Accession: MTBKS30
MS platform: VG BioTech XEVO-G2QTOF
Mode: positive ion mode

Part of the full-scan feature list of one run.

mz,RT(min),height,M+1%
156.990,10.18,2.4e2,-
190.958,10.18,1.9e2,-
130.046,10.18,1.2e2,-
94.045,10.18,1.7e2,-
148.056,10.18,1.5e2,-
160.981,10.18,1.2e2,-
106.086,10.19,1.7e2,-
160.102,10.19,1.2e2,-
131.533,10.19,3.3e2,-
182.960,10.20,2.7e2,-
188.955,10.20,2.4e2,-
149.928,10.20,2.3e2,-
148.062,10.20,1.8e2,-
147.932,10.20,1.5e2,-
160.985,10.20,1.3e2,-
85.076,10.20,1.7e2,-
185.987,10.20,1.3e2,-
190.955,10.21,1.9e2,-
286.908,10.21,1.3e2,-
140.998,10.24,3.2e2,-
142.991,10.24,2.0e2,-
160.096,10.24,1.4e2,-
153.133,10.25,1.4e2,-
102.126,10.25,1.2e2,-
140.995,10.25,3.5e2,-
132.531,10.25,2.2e2,-
256.916,10.25,1.8e2,-
223.985,10.26,2.7e2,-
241.214,10.26,1.3e2,-
176.090,10.26,2.2e2,-
141.988,10.27,1.2e2,-
190.958,10.27,2.4e2,-
251.141,10.27,2.1e2,-
284.268,10.28,1.7e2,-
129.513,10.28,1.4e2,-
114.017,10.28,2.0e2,-
158.986,10.28,1.2e2,-
151.037,10.28,1.2e2,-
163.038,10.28,3.9e2,-
85.077,10.28,1.8e2,-
153.138,10.28,1.4e2,-
142.986,10.28,1.4e2,-
188.959,10.29,2.7e2,-
153.126,10.29,1.4e2,-
160.094,10.29,1.7e2,-
147.929,10.30,1.8e2,-
268.082,10.30,1.2e2,-
131.532,10.30,2.4e2,-
281.245,10.30,2.2e2,-
449.111,10.30,1.3e2,-
110.019,10.31,2.9e2,-
221.973,10.31,2.4e2,-
195.992,10.31,1.6e2,-
190.957,10.31,3.3e2,-
279.229,10.31,2.2e2,-
188.957,10.31,1.9e2,-
101.072,10.31,1.7e2,-
195.996,10.31,1.6e2,-
147.932,10.31,1.3e2,-
355.099,10.32,1.5e2,-
143.979,10.32,1.3e2,-
255.230,10.32,2.9e2,-
149.931,10.33,1.9e2,-
148.059,10.33,1.8e2,-
286.906,10.33,1.7e2,-
176.094,10.33,1.2e2,-
153.959,10.34,1.4e2,-
339.156,10.34,1.4e2,-
297.241,10.34,1.3e2,-
160.098,10.34,1.6e2,-
149.022,10.34,1.6e2,-
109.521,10.34,1.4e2,-
138.052,10.34,1.5e2,-
178.988,10.35,2.4e2,-
143.955,10.35,1.4e2,-
141.001,10.35,1.2e2,-
223.965,10.35,1.2e2,-
241.212,10.35,1.2e2,-
91.503,10.36,3.9e2,-
153.127,10.36,1.3e2,-
156.990,10.36,2.5e2,-
221.972,10.36,1.6e2,-
268.081,10.36,1.6e2,-
132.532,10.36,1.3e2,-
297.242,10.37,1.5e2,-
174.955,10.37,1.2e2,-
110.019,10.38,1.9e2,-
131.534,10.38,2.7e2,-
147.932,10.38,1.7e2,-
171.153,10.38,1.4e2,-
160.983,10.41,2.2e2,-
354.412,10.41,1.3e2,-
176.089,10.41,1.2e2,-
102.034,10.41,1.2e2,-
195.994,10.41,1.7e2,-
267.267,10.42,1.8e2,-
132.531,10.42,1.5e2,-
149.935,10.42,1.2e2,-
114.017,10.42,1.2e2,-
228.231,10.42,1.6e2,-
223.976,10.43,1.2e2,-
182.964,10.43,2.8e2,-
284.263,10.43,2.0e2,-
160.096,10.43,1.5e2,-
182.960,10.44,3.6e2,-
130.049,10.44,2.1e2,-
188.956,10.44,2.5e2,-
267.272,10.44,1.5e2,-
163.042,10.44,2.8e2,-
129.513,10.44,1.2e2,-
286.910,10.45,2.1e2,-
141.982,10.45,3.2e2,-
195.991,10.45,1.4e2,-
284.909,10.46,2.1e2,-
267.264,10.46,2.1e2,-
91.499,10.46,1.8e2,-
255.231,10.46,1.7e2,-
85.075,10.46,2.8e2,-
449.103,10.46,1.3e2,-
279.230,10.47,1.6e2,-
284.912,10.48,2.7e2,-
188.955,10.48,2.1e2,-
174.137,10.48,2.0e2,-
165.984,10.48,1.7e2,-
158.961,10.48,1.3e2,-
101.071,10.48,2.2e2,-
284.263,10.48,2.0e2,-
174.956,10.48,1.3e2,-
147.930,10.48,2.3e2,-
142.989,10.48,2.0e2,-
149.932,10.48,1.5e2,-
284.907,10.49,1.9e2,-
106.085,10.49,1.5e2,-
112.521,10.50,2.5e2,-
178.992,10.50,1.9e2,-
102.127,10.50,1.8e2,-
141.984,10.50,3.0e2,-
182.959,10.50,2.9e2,-
186.976,10.50,2.7e2,-
149.928,10.50,1.8e2,-
132.532,10.50,1.6e2,-
439.194,10.50,1.3e2,-
153.133,10.51,2.1e2,-
354.926,10.51,1.6e2,-
173.125,10.51,1.5e2,-
301.208,10.52,2.5e2,-
281.248,10.52,1.8e2,-
171.149,10.52,1.8e2,-
439.179,10.52,1.3e2,-
148.057,10.52,1.2e2,-
195.992,10.52,1.8e2,-
130.050,10.52,1.8e2,-
131.531,10.53,3.7e2,-
149.931,10.53,2.0e2,-
156.988,10.53,1.8e2,-
255.226,10.53,1.8e2,-
160.983,10.53,1.6e2,-
153.138,10.53,1.4e2,-
148.061,10.53,1.3e2,-
163.039,10.54,3.5e2,-
110.019,10.54,2.6e2,-
354.411,10.54,2.0e2,-
85.075,10.55,2.4e2,-
140.993,10.55,3.3e2,-
85.078,10.55,1.9e2,-
158.959,10.55,1.5e2,-
449.109,10.55,1.3e2,-
354.925,10.55,1.2e2,-
143.960,10.58,1.9e2,-
132.532,10.58,1.8e2,-
101.070,10.58,2.4e2,-
221.975,10.58,1.6e2,-
156.992,10.59,2.0e2,-
149.023,10.59,1.6e2,-
140.997,10.60,3.3e2,-
141.986,10.60,2.9e2,-
149.929,10.60,2.4e2,-
190.957,10.60,2.5e2,-
182.962,10.61,2.6e2,-
281.251,10.61,1.5e2,-
85.075,10.62,1.6e2,-
256.913,10.62,1.4e2,-
284.908,10.62,3.2e2,-
188.956,10.62,2.8e2,-
251.137,10.62,1.2e2,-
153.958,10.62,1.6e2,-
153.128,10.62,1.3e2,-
188.960,10.63,2.3e2,-
182.965,10.63,2.2e2,-
255.234,10.63,2.2e2,-
281.246,10.63,1.9e2,-
286.910,10.63,1.3e2,-
190.962,10.63,1.6e2,-
142.991,10.63,1.3e2,-
267.264,10.64,2.2e2,-
165.983,10.64,1.3e2,-
281.251,10.64,2.0e2,-
89.507,10.64,1.3e2,-
183.967,10.64,1.2e2,-
130.054,10.66,1.3e2,-
